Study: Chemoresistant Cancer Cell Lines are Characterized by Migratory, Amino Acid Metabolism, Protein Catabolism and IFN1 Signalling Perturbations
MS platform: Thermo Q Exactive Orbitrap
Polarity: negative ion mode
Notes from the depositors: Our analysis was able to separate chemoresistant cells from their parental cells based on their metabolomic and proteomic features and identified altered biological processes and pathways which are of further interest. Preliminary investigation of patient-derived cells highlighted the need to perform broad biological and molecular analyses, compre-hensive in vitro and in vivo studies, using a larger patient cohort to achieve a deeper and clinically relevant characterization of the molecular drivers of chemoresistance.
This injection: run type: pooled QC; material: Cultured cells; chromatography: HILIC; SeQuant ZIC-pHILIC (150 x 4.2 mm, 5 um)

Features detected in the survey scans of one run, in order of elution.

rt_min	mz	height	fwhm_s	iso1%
14.29	426.9256	3.9e5	7	-
14.30	88.0401	3.1e6	5	-
14.30	718.7590	2.1e6	23	11
14.30	524.8673	8.4e5	25	-
14.30	802.7407	8.3e5	15	-
14.30	101.9887	6.2e5	45	-
14.30	504.8549	6.0e5	23	-
14.30	367.9951	4.8e5	14	-
14.30	418.9020	3.7e5	21	-
14.32	230.7657	1.3e6	11	-
14.32	256.9261	7.7e5	21	-
14.32	593.9065	5.5e5	12	-
14.32	413.4190	5.3e5	4	-
14.32	259.0111	4.2e5	12	-
14.32	605.8814	3.7e5	7	-
14.33	131.0348	2.0e6	17	-
14.33	376.9056	1.7e6	15	-
14.33	479.9085	7.5e5	10	-
14.33	575.8983	7.2e5	6	-
14.33	324.9136	7.1e5	16	-
14.33	659.8805	6.7e5	8	-
14.33	236.7584	6.5e5	11	-
14.33	150.9621	6.2e5	15	-
14.33	588.8350	5.8e5	20	-
14.33	406.9160	5.3e5	15	-
14.33	398.8875	4.7e5	13	-
14.33	637.8982	4.5e5	9	-
14.33	396.9143	4.5e5	6	-
14.33	132.8828	4.1e5	14	-
14.35	341.9923	2.0e6	10	-
14.35	425.9726	1.4e6	10	-
14.35	320.0083	1.1e6	10	-
14.35	190.9546	9.7e5	25	-
14.35	430.8772	9.3e5	7	-
14.35	558.9478	8.4e5	12	-
14.35	210.0377	8.2e5	11	-
14.35	693.7905	6.6e5	5	-
14.35	231.0616	4.7e5	8	-
14.35	382.4180	4.6e5	10	-
14.35	642.9307	4.4e5	10	-
14.35	686.8941	4.2e5	8	-
14.35	168.9613	4.1e5	30	-
14.35	224.8014	3.9e5	5	-
14.35	615.9168	3.8e5	12	-
14.36	214.0442	2.8e6	12	-
14.36	469.9357	1.7e6	10	-
14.36	553.9165	1.6e6	12	-
14.36	292.9239	1.4e6	15	-
14.36	352.9448	1.3e6	12	-
14.36	403.9643	1.2e6	13	-
14.36	509.9559	9.0e5	9	-
14.36	436.9269	6.6e5	13	-
14.36	412.9657	5.6e5	21	-
14.36	520.9092	4.8e5	15	-
14.36	438.9069	4.0e5	9	-
14.36	542.8913	3.9e5	8	-
14.36	376.8656	3.8e5	6	-
14.38	447.9544	3.0e6	8	-
14.38	363.9731	2.2e6	12	-
14.38	236.0260	2.1e6	11	-
14.38	381.9834	2.0e6	11	-
14.38	414.9445	1.6e6	13	-
14.38	474.9662	1.4e6	13	-
14.38	531.9359	1.3e6	10	-
14.38	354.9240	1.1e6	16	-
14.38	328.9839	8.4e5	15	-
14.38	249.9949	6.6e5	8	-
14.38	470.8697	6.5e5	13	-
14.38	300.9524	6.4e5	15	-
14.38	294.0681	5.7e5	9	-
14.38	580.9299	5.7e5	11	-
14.38	427.9644	5.2e5	10	-
14.38	131.0540	4.8e5	21	-
14.38	516.9575	4.8e5	8	-
14.38	403.9899	4.6e5	11	-
14.38	170.0542	4.6e5	10	-
14.38	266.9835	4.5e5	15	-
14.38	493.9361	4.5e5	9	-
14.38	482.8702	4.0e5	16	-
14.38	317.9635	3.8e5	7	-
14.39	282.0079	1.3e6	15	-
14.39	149.0451	1.2e6	15	-
14.39	218.9494	1.1e6	15	-
14.39	332.1075	9.9e5	8	-
14.39	332.9161	9.5e5	13	-
14.39	496.9480	9.1e5	13	-
14.39	387.9723	6.6e5	14	-
14.39	310.9345	6.3e5	15	-
14.39	111.0061	5.7e5	21	-
14.39	267.0094	5.3e5	17	-
14.39	224.0647	5.2e5	7	-
14.39	134.8805	4.4e5	15	-
14.41	330.9631	1.8e6	16	-
14.41	310.1269	1.6e6	8	-
14.41	290.9446	1.6e6	13	-
14.41	134.8758	8.7e5	13	-
14.41	288.9911	7.4e5	14	-
14.41	132.8779	6.7e5	14	-
14.41	354.0886	5.9e5	11	-
14.41	498.9274	5.7e5	14	-
14.41	421.9304	5.7e5	11	-
14.41	270.9420	5.3e5	15	-
14.41	355.9590	4.6e5	9	-
14.41	283.1134	4.5e5	8	-
14.42	142.9959	2.4e6	16	-
14.42	381.1004	1.5e6	14	21
14.42	210.0023	1.5e6	10	-
14.42	125.9931	1.4e6	15	-
14.42	212.0649	1.1e6	9	-
14.42	206.9881	1.1e6	16	-
14.42	390.9836	1.0e6	16	-
14.42	322.0004	8.3e5	14	-
14.42	171.0272	7.2e5	16	-
14.42	268.9627	7.0e5	19	-
14.42	134.8734	6.9e5	9	-
14.42	369.0019	6.7e5	15	-
14.42	194.9882	6.1e5	23	-
14.42	183.0270	6.1e5	18	-
14.42	399.9481	5.8e5	9	-
14.42	505.9116	5.2e5	8	-
14.42	154.9958	4.4e5	17	-
14.42	149.0330	4.2e5	11	-
14.42	362.8912	3.7e5	15	-
14.44	143.0347	3.0e6	23	-
14.44	245.0275	2.9e6	16	-
14.44	188.0205	2.5e6	9	23
14.44	176.0437	2.1e6	15	-
14.44	224.9988	1.5e6	15	-
14.44	263.0380	1.3e6	15	-
14.44	307.0018	1.3e6	17	-
14.44	315.9667	1.2e6	10	-
14.44	127.0011	8.9e5	15	-
14.44	99.0061	7.6e5	12	-
14.44	293.9846	6.7e5	9	-
14.44	134.8471	6.3e5	14	-
14.44	219.0481	5.8e5	15	-
14.44	258.9421	5.0e5	15	-
14.44	258.0465	4.7e5	10	-
14.44	321.0798	4.5e5	11	-
14.44	225.0610	4.1e5	15	-
14.44	211.9994	4.0e5	6	-
14.44	392.9628	3.9e5	12	-
14.44	271.1023	3.7e5	8	-
14.45	285.0202	1.2e6	14	-
14.45	334.1252	7.8e5	15	-
14.45	246.9807	7.2e5	15	-
14.45	308.9812	7.0e5	14	-
14.45	216.9703	5.8e5	25	-
14.45	188.0094	5.7e5	12	-
14.45	245.9791	4.5e5	8	-
14.45	254.9971	4.2e5	8	-
14.45	304.9395	4.2e5	14	-
14.45	104.9536	4.2e5	25	-
14.45	312.9533	4.0e5	6	-
14.45	168.0354	4.0e5	8	-
14.45	162.9983	3.9e5	10	-
14.47	203.0169	1.4e6	17	-
14.47	223.0195	1.3e6	15	-
14.47	127.0510	1.1e6	12	-
14.47	128.0350	9.9e5	30	-
14.47	460.8227	9.5e5	28	-
14.47	166.0386	8.2e5	11	-
14.47	220.9569	7.8e5	25	-
14.47	391.9524	6.7e5	14	-
14.47	162.0487	5.7e5	19	-
14.47	417.0775	5.4e5	12	-
14.47	215.0719	4.7e5	6	-
14.47	448.9423	4.6e5	15	-
14.47	134.8849	4.3e5	13	-
14.47	234.0024	4.2e5	11	-
14.47	267.9610	4.0e5	7	-
14.48	212.0205	8.3e5	10	-
14.48	245.0015	7.7e5	19	-
14.48	205.0090	6.8e5	16	-
14.48	180.9646	5.3e5	20	-
14.48	247.0392	5.0e5	14	-
14.48	258.9962	4.8e5	23	-
14.48	350.8825	4.7e5	10	-
14.48	388.9209	4.4e5	14	-
14.48	125.0242	4.1e5	16	-
14.50	176.9932	1.4e6	42	-
14.50	435.9426	9.1e5	15	-
14.50	413.9609	8.9e5	14	-
14.50	198.9751	8.0e5	20	-
14.50	182.9307	3.8e5	34	-
14.51	180.0251	2.5e6	15	-
14.51	351.9609	2.0e6	13	-
14.51	367.1044	1.3e6	23	-
14.51	200.0536	7.3e5	14	-
14.51	87.0085	7.0e5	34	-
14.51	269.0876	6.9e5	17	-
14.51	343.9476	6.8e5	13	-
14.51	541.9066	6.3e5	13	-
14.51	320.0956	5.7e5	10	-
14.51	519.9248	5.4e5	10	-
14.51	212.0543	4.3e5	9	-
14.51	144.9693	4.1e5	5	-
14.53	245.9967	3.0e6	14	-
14.53	140.0327	1.7e6	13	-
14.53	118.9692	1.2e6	43	-
